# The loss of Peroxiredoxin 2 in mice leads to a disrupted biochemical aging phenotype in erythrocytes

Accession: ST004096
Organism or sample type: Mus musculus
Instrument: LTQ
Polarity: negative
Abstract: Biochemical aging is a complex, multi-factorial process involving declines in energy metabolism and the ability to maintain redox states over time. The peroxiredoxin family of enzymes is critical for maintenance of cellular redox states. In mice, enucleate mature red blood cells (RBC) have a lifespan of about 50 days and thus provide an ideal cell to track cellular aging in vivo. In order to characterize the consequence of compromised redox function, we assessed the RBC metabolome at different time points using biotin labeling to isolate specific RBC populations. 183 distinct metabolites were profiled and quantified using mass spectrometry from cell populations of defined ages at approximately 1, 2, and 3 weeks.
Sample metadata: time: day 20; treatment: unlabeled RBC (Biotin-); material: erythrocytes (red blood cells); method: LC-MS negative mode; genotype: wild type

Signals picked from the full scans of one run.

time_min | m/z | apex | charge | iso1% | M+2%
5.36 | 227.2 | 1.8e6 | 1 | 16 | 2
5.36 | 352.8 | 1.4e5 | 1 | 16 | -
5.36 | 273.0 | 2.9e4 | - | - | -
5.37 | 278.3 | 3.6e4 | - | - | -
5.37 | 373.2 | 1.9e4 | - | - | -
5.37 | 653.3 | 1.9e4 | 1 | 51 | -
5.37 | 301.3 | 2.5e5 | - | - | -
5.37 | 248.3 | 1.9e4 | - | - | -
5.38 | 325.3 | 2.7e5 | 1 | 24 | -
5.38 | 355.1 | 2.0e4 | - | - | -
5.38 | 353.4 | 1.9e4 | - | - | -
5.38 | 388.0 | 1.9e4 | - | - | -
5.38 | 437.4 | 1.6e4 | - | - | -
5.38 | 386.6 | 7.2e4 | - | - | -
5.38 | 568.2 | 5.9e4 | 1 | 24 | -
5.38 | 293.3 | 4.7e4 | 1 | 30 | -
5.39 | 544.2 | 1.1e5 | 1 | 26 | 6
5.39 | 453.4 | 1.6e4 | - | - | -
5.40 | 242.3 | 1.1e5 | - | - | -
5.40 | 106.2 | 3.2e4 | - | - | -
5.40 | 619.4 | 2.7e4 | 1 | 53 | -
5.40 | 632.6 | 2.1e4 | - | - | -
5.40 | 366.8 | 5.2e4 | - | - | -
5.40 | 398.9 | 2.8e4 | - | - | -
5.40 | 135.1 | 2.1e4 | - | - | -
5.40 | 531.4 | 2.0e4 | 1 | 52 | -
5.40 | 429.3 | 1.9e4 | - | - | -
5.40 | 286.9 | 1.6e4 | - | - | -
5.41 | 305.3 | 1.5e5 | 1 | 18 | 12
5.41 | 302.5 | 6.4e4 | - | - | -
5.41 | 270.4 | 5.1e4 | - | - | -
5.41 | 271.3 | 3.3e4 | - | - | -
5.41 | 636.6 | 3.2e4 | 1 | 47 | -
5.42 | 653.3 | 2.3e4 | 1 | 66 | -
5.42 | 389.2 | 1.9e4 | - | - | -
5.42 | 241.3 | 6.5e5 | - | - | -
5.42 | 481.3 | 3.9e5 | 1 | 39 | 7
5.42 | 830.4 | 2.9e5 | - | - | -
5.42 | 327.3 | 2.4e5 | 1 | 26 | -
5.42 | 343.2 | 4.9e4 | - | - | -
5.42 | 599.2 | 2.8e4 | - | - | -
5.42 | 243.3 | 2.1e4 | - | - | -
5.42 | 513.3 | 1.6e4 | - | - | -
5.43 | 303.3 | 1.6e6 | 1 | 23 | -
5.43 | 349.3 | 2.7e4 | 1 | 36 | -
5.43 | 394.2 | 2.5e4 | - | - | -
5.43 | 279.3 | 7.8e5 | 1 | 19 | -
5.43 | 339.3 | 1.7e5 | 1 | 24 | 9
5.43 | 439.3 | 3.5e4 | 1 | 36 | -
5.43 | 400.6 | 2.9e4 | - | - | -
5.43 | 252.5 | 2.4e4 | - | - | -
5.43 | 398.5 | 2.2e4 | - | - | -
5.44 | 831.4 | 1.8e5 | 1 | 49 | -
5.44 | 330.6 | 5.2e4 | - | - | -
5.44 | 837.7 | 1.9e4 | 1 | 47 | -
5.45 | 337.4 | 1.6e4 | - | - | -
5.45 | 267.3 | 8.2e4 | 1 | 24 | -
5.45 | 660.7 | 2.0e4 | - | - | -
5.45 | 471.4 | 1.8e4 | - | - | -
5.46 | 329.3 | 7.9e4 | - | - | -
5.46 | 380.9 | 3.6e4 | - | - | -
5.46 | 509.3 | 2.2e4 | - | - | -
5.46 | 320.4 | 2.1e4 | - | - | -
5.46 | 355.1 | 1.7e4 | - | - | -
5.47 | 286.5 | 8.4e5 | 1 | 19 | -
5.47 | 285.6 | 2.3e5 | - | - | -
5.47 | 489.3 | 2.3e5 | 1 | 34 | 9
5.47 | 221.2 | 6.4e4 | 1 | 19 | -
5.47 | 284.4 | 5.3e4 | - | - | -
5.47 | 229.3 | 3.1e4 | 1 | 26 | -
5.47 | 522.2 | 3.0e4 | - | - | -
5.47 | 381.3 | 1.7e4 | - | - | -
5.48 | 305.3 | 1.1e5 | 1 | 31 | -
5.48 | 542.1 | 1.7e4 | - | - | -
5.48 | 378.4 | 1.5e4 | - | - | -
5.48 | 255.3 | 8.9e6 | 1 | 16 | 2
5.48 | 402.4 | 3.8e4 | - | - | -
5.48 | 300.3 | 3.4e4 | - | - | -
5.48 | 409.3 | 3.3e4 | - | - | -
5.48 | 151.1 | 2.7e4 | - | - | -
5.48 | 876.7 | 2.2e4 | 1 | 52 | -
5.48 | 803.7 | 1.8e4 | 1 | 68 | -
5.48 | 872.4 | 1.7e4 | - | - | -
5.48 | 791.6 | 1.6e4 | - | - | -
5.48 | 543.1 | 1.6e4 | - | - | -
5.48 | 374.8 | 1.5e4 | - | - | -
5.49 | 473.4 | 1.4e6 | 1 | 25 | 6
5.49 | 301.0 | 1.6e5 | - | - | -
5.49 | 597.7 | 1.8e4 | 1 | 46 | -
5.49 | 367.3 | 1.5e4 | - | - | -
5.50 | 534.3 | 7.9e4 | - | - | -
5.50 | 511.4 | 1.9e4 | - | - | -
5.51 | 717.6 | 3.0e4 | - | - | -
5.51 | 372.5 | 1.7e4 | - | - | -
5.51 | 445.4 | 1.4e5 | - | - | -
5.51 | 232.3 | 1.1e5 | 1 | 19 | 8
5.51 | 759.6 | 3.5e4 | - | - | -
5.51 | 584.1 | 1.7e4 | - | - | -
5.52 | 281.3 | 2.1e6 | 1 | 20 | -
5.52 | 327.0 | 5.4e4 | 1 | 29 | -
